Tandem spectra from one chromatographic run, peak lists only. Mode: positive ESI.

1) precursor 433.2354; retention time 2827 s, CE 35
mass/charge, Relative
243.2061, 8
261.2631, 26
317.2741, 4
335.2685, 100
415.0926, 33

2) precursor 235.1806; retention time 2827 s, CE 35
mass/charge, Relative
86.0254, 100
87.1253, 6

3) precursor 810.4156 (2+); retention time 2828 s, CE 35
mass/charge, Relative
308.2643, 3
456.2383, 2
666.0991, 14
666.9051, 3
680.1108, 53
680.9445, 11
722.6462, 12
723.5526, 3
728.1263, 3
736.6390, 100
737.4692, 25
787.9416, 4
788.6089, 13
792.9208, 2
793.9667, 7
802.1030, 57
803.1344, 6
994.3983, 3
995.4400, 3
1065.4487, 7
1066.4091, 6
1164.4934, 18
1165.4685, 15
1166.4456, 4
1221.5081, 5
1222.5388, 7

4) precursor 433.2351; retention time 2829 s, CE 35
mass/charge, Relative
243.2450, 7
261.2385, 25
317.3236, 4
335.3050, 100
414.4765, 3
415.1106, 29

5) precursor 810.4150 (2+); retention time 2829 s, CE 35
mass/charge, Relative
308.1746, 4
439.2066, 4
456.2202, 4
538.2774, 3
555.2821, 3
609.2724, 2
666.0914, 22
667.0332, 4
679.8246, 56
680.5566, 42
681.4584, 5
722.3946, 13
723.2348, 14
727.6689, 6
728.5748, 4
736.3456, 100
737.1189, 97
787.8741, 18
788.5945, 18
792.7471, 4
793.5075, 11
794.3868, 2
801.8707, 22
994.4456, 7
995.4300, 3
1065.3586, 13
1066.4376, 8
1067.4517, 3
1136.4485, 2
1164.4358, 32
1165.5460, 22
1166.5198, 5
1221.4615, 12
1222.5229, 11
1223.5377, 3
1358.5946, 2

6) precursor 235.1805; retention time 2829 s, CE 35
mass/charge, Relative
86.0412, 100
87.0571, 6

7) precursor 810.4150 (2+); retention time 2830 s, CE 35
mass/charge, Relative
308.1265, 3
456.2676, 2
538.1774, 2
666.1749, 18
667.0241, 5
671.6273, 2
680.1496, 63
680.9809, 15
722.3805, 5
723.0564, 13
728.4995, 3
736.1085, 5
736.7272, 100
737.4650, 28
787.7795, 3
788.5291, 18
793.5822, 8
794.5254, 3
801.7883, 29
802.5018, 43
994.3842, 5
995.4707, 5
1065.4469, 8
1066.4012, 8
1067.4329, 2
1164.4470, 16
1165.4677, 19
1166.5135, 7
1221.5327, 7
1222.5427, 8
1223.3955, 3

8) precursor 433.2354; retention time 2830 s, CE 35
mass/charge, Relative
261.2283, 28
317.3077, 4
335.3069, 100
415.1348, 33

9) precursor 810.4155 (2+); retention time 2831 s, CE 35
mass/charge, Relative
308.1171, 5
456.1411, 3
538.2260, 3
555.3574, 2
665.9854, 22
667.0494, 8
679.7557, 41
680.5475, 47
681.5555, 5
722.2708, 11
723.1516, 14
728.0042, 3
736.2684, 99
737.0404, 100
737.9595, 5
788.0313, 24
789.1280, 4
793.1478, 9
794.0216, 4
801.8555, 26
994.2513, 6
995.2290, 3
1065.4307, 12
1066.4346, 6
1164.5073, 30
1165.5454, 15
1166.4094, 6
1221.4781, 13
1222.4924, 7
1223.5660, 3
1358.4943, 3

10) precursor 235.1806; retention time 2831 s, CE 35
mass/charge, Relative
86.0642, 100
87.1317, 5

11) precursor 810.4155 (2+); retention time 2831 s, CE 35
mass/charge, Relative
308.2937, 3
456.1386, 3
555.3907, 3
665.7585, 5
666.5164, 14
680.1723, 60
681.0233, 22
722.7614, 16
723.7256, 6
728.4266, 2
736.4209, 51
737.1172, 100
738.0387, 4
788.4853, 28
793.7568, 11
802.1620, 68
803.0220, 9
994.4378, 5
995.3637, 4
1065.4636, 8
1066.4447, 10
1067.5095, 4
1164.5098, 19
1165.5232, 25
1166.4487, 9
1221.5035, 6
1222.4841, 12
1223.5177, 3
1359.5461, 3

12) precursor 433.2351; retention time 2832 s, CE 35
mass/charge, Relative
243.2362, 8
261.1785, 26
317.3067, 4
335.2267, 100
415.1037, 32

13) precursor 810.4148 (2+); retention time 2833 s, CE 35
mass/charge, Relative
308.2043, 5
439.3034, 2
456.2692, 4
538.2703, 3
555.2755, 3
626.4374, 3
665.8544, 13
666.5782, 13
671.4571, 3
680.0919, 85
681.1135, 15
722.3052, 9
723.1282, 15
727.6818, 4
728.4853, 3
736.3314, 100
737.1190, 93
780.1157, 4
787.8166, 19
788.5836, 17
792.6475, 4
793.2904, 6
794.0770, 8
801.8834, 26
994.4020, 8
995.4421, 4
1065.4476, 14
1066.4146, 7
1067.3983, 3
1164.4648, 34
1165.4844, 23
1166.4950, 6
1221.4633, 12
1222.4733, 9
1223.4358, 3
1358.4032, 3

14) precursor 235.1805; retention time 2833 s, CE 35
mass/charge, Relative
86.0113, 100
87.1212, 7

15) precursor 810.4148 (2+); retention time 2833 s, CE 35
mass/charge, Relative
308.2488, 3
439.1379, 3
456.1786, 3
555.3374, 2
666.2148, 18
667.0914, 3
679.8080, 23
680.5763, 56
722.6759, 14
723.5486, 6
727.5270, 2
728.4910, 3
736.6973, 100
737.4720, 31
788.2401, 16
788.9578, 5
793.1375, 4
793.9996, 7
802.1177, 62
803.0634, 7
994.4069, 4
995.3896, 4
1065.4023, 8
1066.4749, 7
1067.4124, 2
1164.4412, 17
1165.4822, 21
1166.5339, 6
1221.5238, 7
1222.5002, 10
1223.5577, 3
1359.6343, 2

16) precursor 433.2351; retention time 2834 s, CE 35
mass/charge, Relative
243.2529, 8
261.2441, 27
317.3643, 4
335.2649, 100
415.0930, 29

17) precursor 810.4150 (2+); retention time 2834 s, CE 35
mass/charge, Relative
308.3365, 4
439.0781, 3
456.2086, 3
538.3609, 3
555.2662, 3
609.4316, 2
626.3502, 2
666.0740, 19
666.9647, 4
671.2966, 2
672.0374, 2
679.8056, 40
680.6072, 58
722.3441, 10
723.0972, 11
727.7388, 6
736.3401, 98
737.1151, 100
780.4342, 3
788.1458, 33
789.1522, 4
793.2698, 11
794.0327, 6
795.0981, 2
801.8130, 24
994.3118, 8
995.3770, 2
1065.3950, 15
1066.4705, 7
1067.5000, 3
1164.4949, 31
1165.5740, 18
1166.4640, 5
1221.5959, 14
1222.5533, 7
1223.4861, 4

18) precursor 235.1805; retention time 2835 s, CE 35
mass/charge, Relative
86.0189, 100
87.1395, 6

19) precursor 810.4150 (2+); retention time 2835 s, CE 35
mass/charge, Relative
308.1541, 4
439.1597, 2
456.2359, 3
538.3074, 2
626.3032, 2
666.1618, 19
666.9655, 5
679.7654, 26
680.4982, 60
722.7056, 18
723.4873, 4
727.6939, 3
728.5130, 2
736.3426, 54
737.0545, 100
788.4106, 24
793.4634, 4
794.0801, 7
802.0721, 72
803.0027, 6
994.3542, 6
995.4090, 4
1065.4569, 10
1066.4376, 9
1164.4888, 23
1165.4875, 20
1166.4385, 7
1221.4863, 9
1222.5306, 11
1223.5352, 3

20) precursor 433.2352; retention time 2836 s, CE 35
mass/charge, Relative
243.2060, 7
261.2407, 28
317.3090, 4
335.2255, 100
415.1415, 32

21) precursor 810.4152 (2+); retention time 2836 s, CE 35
mass/charge, Relative
665.8644, 9
666.5504, 9
671.5392, 2
679.7621, 24
680.4600, 24
681.4714, 4
722.4641, 7
723.1536, 4
727.5746, 3
728.4872, 3
736.5120, 100
737.4874, 18
788.1315, 14
788.8869, 3
793.1473, 8
793.7856, 2
794.4658, 3
801.7077, 13
802.3794, 3
994.3389, 4
1065.4839, 6
1066.4888, 3
1164.4419, 14
1165.4517, 9
1166.5582, 3
1221.5660, 8
1222.5701, 5

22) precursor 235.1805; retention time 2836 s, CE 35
mass/charge, Relative
86.0397, 100
87.0626, 5

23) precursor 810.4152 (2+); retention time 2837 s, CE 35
mass/charge, Relative
308.1905, 2
456.2328, 2
626.3331, 2
666.2145, 12
667.0057, 6
671.5366, 2
680.3496, 71
681.5285, 3
722.9601, 16
727.7016, 2
728.4704, 4
736.7667, 100
737.4731, 33
788.5723, 22
793.8073, 7
802.3181, 59
994.3601, 3
995.2084, 4
1065.3914, 5
1066.3406, 10
1067.3789, 3
1164.5225, 13
1165.5034, 22
1166.4895, 6
1221.7354, 5
1222.6479, 11
1223.6130, 2
1359.5867, 2

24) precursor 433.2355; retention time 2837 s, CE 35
mass/charge, Relative
243.2475, 8
261.2419, 27
317.2784, 3
335.2448, 100
415.0855, 30

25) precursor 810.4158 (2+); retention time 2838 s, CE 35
mass/charge, Relative
456.2206, 2
666.2019, 15
680.0600, 52
681.0439, 11
722.3937, 7
723.1337, 8
727.8129, 5
736.5731, 100
737.4891, 20
788.0604, 14
789.0734, 4
793.2497, 6
794.0972, 3
801.7098, 14
802.5417, 3
994.3633, 3
995.4853, 2
1065.3627, 8
1066.4177, 5
1164.4252, 19
1165.4958, 12
1166.5254, 4
1221.5173, 8
1222.5015, 5

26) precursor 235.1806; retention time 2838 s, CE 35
mass/charge, Relative
86.0414, 100
87.0772, 6

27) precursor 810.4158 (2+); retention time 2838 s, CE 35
mass/charge, Relative
308.2911, 3
456.2236, 2
665.8148, 5
666.5591, 12
679.8442, 20
680.5472, 42
722.9404, 16
727.7963, 2
728.5974, 2
736.6906, 100
737.4321, 19
788.2606, 15
788.9551, 3
793.2562, 5
794.1229, 4
802.0685, 47
802.9523, 3
994.4226, 4
995.4343, 3
1065.4487, 8
1066.4047, 6
1164.4028, 16
1165.5020, 18
1166.4922, 5
1221.4807, 6
1222.4636, 8
1223.5280, 2
1359.5284, 2

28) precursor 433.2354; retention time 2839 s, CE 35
mass/charge, Relative
243.2909, 7
261.2574, 26
317.3333, 3
335.2124, 100
415.0812, 30

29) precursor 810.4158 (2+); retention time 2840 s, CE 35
mass/charge, Relative
308.2493, 3
626.2525, 3
665.7396, 7
666.5020, 7
679.7950, 26
680.4648, 25
681.4518, 3
722.6714, 11
723.6281, 3
727.3098, 3
728.0396, 2
736.5974, 100
737.5711, 18
788.0706, 15
789.0125, 3
793.2113, 5
794.1607, 3
801.7570, 11
994.4104, 5
1065.4775, 7
1066.4670, 3
1164.4797, 15
1165.5276, 11
1166.5103, 4
1221.4584, 7
1222.4607, 4

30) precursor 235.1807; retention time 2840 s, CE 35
mass/charge, Relative
86.0510, 100
87.0370, 6

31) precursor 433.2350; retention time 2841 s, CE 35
mass/charge, Relative
243.2885, 7
261.1964, 26
317.2984, 3
335.2236, 100
336.3107, 2
415.0792, 33

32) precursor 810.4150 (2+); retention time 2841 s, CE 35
mass/charge, Relative
308.1828, 5
439.1519, 2
456.1686, 3
538.2745, 3
555.1470, 2
626.2403, 2
665.9296, 13
666.5306, 13
680.0430, 82
681.0406, 18
682.2537, 2
722.6381, 20
723.6411, 4
727.7999, 7
728.5413, 3
736.3383, 84
736.9806, 100
738.0718, 8
787.7488, 12
788.4670, 20
789.5143, 2
793.2050, 11
794.1840, 6
801.8485, 26
994.3547, 6
995.4724, 5
1065.3828, 12
1066.3989, 8
1067.4778, 2
1136.5905, 3
1164.3953, 31
1165.4384, 20
1166.4928, 5
1221.5281, 13
1222.5839, 10
1359.5751, 2

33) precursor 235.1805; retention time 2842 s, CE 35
mass/charge, Relative
86.0621, 100
87.0838, 6

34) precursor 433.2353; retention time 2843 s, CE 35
mass/charge, Relative
243.2484, 7
261.2065, 24
317.2975, 3
335.2397, 100
415.1011, 32

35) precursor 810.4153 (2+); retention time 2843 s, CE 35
mass/charge, Relative
308.1650, 3
456.1177, 2
665.8984, 7
666.5755, 8
680.0506, 50
681.0532, 11
722.5930, 13
723.4349, 4
727.7984, 5
736.5563, 100
737.5233, 20
787.7978, 8
788.5918, 10
793.1868, 5
794.1716, 4
801.7133, 12
994.3596, 4
995.4407, 2
1065.4165, 8
1066.3984, 4
1164.4152, 20
1165.4990, 12
1166.5491, 5
1221.4637, 8
1222.4739, 6
1223.5188, 2

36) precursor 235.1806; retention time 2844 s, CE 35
mass/charge, Relative
86.0756, 100
87.1340, 6

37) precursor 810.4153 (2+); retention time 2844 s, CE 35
mass/charge, Relative
308.1535, 2
456.2151, 2
666.0851, 13
666.9751, 4
680.1490, 57
681.0143, 14
722.6811, 13
723.3988, 4
728.4670, 3
736.6551, 100
737.4958, 29
787.8646, 3
788.5696, 12
793.4299, 3
794.1581, 4
801.8407, 26
802.4782, 35
994.4442, 3
995.4372, 4
1065.4459, 7
1066.4065, 6
1067.4434, 3
1164.4993, 18
1165.4839, 18
1166.4558, 5
1221.4611, 6
1222.5002, 8
1223.5360, 4

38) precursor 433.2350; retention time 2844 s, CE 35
mass/charge, Relative
243.2404, 7
261.2499, 26
317.3947, 4
335.2499, 100
415.0773, 33

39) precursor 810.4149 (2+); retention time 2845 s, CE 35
mass/charge, Relative
308.2965, 3
456.2509, 3
555.2502, 2
626.3438, 2
666.0392, 12
667.0616, 3
679.7797, 28
680.3919, 20
681.0380, 13
722.6763, 14
723.6950, 2
727.6379, 4
728.4319, 2
736.5662, 100
737.3976, 15
738.0126, 6
787.8460, 11
788.5732, 9
793.1369, 6
793.9055, 3
801.7751, 14
802.4412, 3
994.3342, 4
995.5280, 2
1065.4755, 8
1066.4139, 6
1164.4691, 20
1165.4572, 11
1166.5107, 4
1221.5319, 10
1222.5308, 5
1223.5052, 3

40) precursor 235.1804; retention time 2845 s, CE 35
mass/charge, Relative
86.0528, 100
87.1128, 6

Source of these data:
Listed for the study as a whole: Jatropha curcas, blank sample
Mass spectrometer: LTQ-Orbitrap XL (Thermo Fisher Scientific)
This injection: tissue: fruit; isolate: KDRI2022_SE15_JC0003; organism: Jatropha curcas; dev stage: stage 3
Project: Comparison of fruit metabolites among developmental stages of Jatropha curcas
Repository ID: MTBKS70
